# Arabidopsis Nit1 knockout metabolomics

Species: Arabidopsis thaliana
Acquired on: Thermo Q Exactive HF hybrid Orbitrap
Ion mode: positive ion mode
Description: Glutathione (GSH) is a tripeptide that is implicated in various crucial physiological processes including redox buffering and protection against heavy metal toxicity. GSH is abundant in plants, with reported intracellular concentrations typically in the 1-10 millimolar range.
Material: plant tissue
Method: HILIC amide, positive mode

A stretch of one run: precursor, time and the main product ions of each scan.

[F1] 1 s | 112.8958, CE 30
(112.8958,100.0)
(70.0650,14.4)
(110.9540,10.7)
(84.1181,10.0)

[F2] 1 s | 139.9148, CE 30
(71.6131,100.0)
(95.0786,98.8)
(69.2920,95.7)
(57.1017,94.9)
(67.8602,81.0)

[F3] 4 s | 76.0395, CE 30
(59.3125,100.0)
(67.6734,92.2)
(57.4947,78.5)
(71.2882,77.9)

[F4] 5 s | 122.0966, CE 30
(122.0966,100.0)
(79.0541,1.2)

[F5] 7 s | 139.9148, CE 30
(51.2763,100.0)
(58.7709,81.1)

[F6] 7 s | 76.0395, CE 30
(62.8090,100.0)
(66.6655,94.5)
(64.0885,92.2)

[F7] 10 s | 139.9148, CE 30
(77.5342,100.0)
(78.6205,100.0)
(89.9276,99.8)
(123.1652,93.4)
(62.8924,92.5)
(58.6977,88.6)
(62.5043,87.9)

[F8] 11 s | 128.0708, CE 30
(128.0712,100.0)
(82.0652,44.1)
(100.0758,16.7)

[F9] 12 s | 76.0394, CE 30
(76.0393,100.0)
(76.3051,82.4)

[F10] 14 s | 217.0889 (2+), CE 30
(143.9995,100.0)
(161.0260,79.3)
(142.9961,71.7)
(160.0226,58.4)
(96.0526,28.1)
(217.0893,14.1)
(95.0489,13.2)
(57.0701,12.2)
(106.0483,4.9)
(58.0736,4.9)
(105.0446,3.9)
(78.0426,3.4)
(432.8580,3.0)
(73.0842,3.0)
(87.2194,2.9)
(72.3800,2.9)
(59.9073,2.8)
(83.5370,2.7)

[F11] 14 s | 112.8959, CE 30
(112.8956,100.0)
(70.0653,71.7)
(108.9766,45.5)

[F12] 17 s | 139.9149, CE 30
(56.1679,100.0)
(55.6855,97.4)
(77.1287,84.4)
(99.6332,83.6)
(64.8253,77.8)
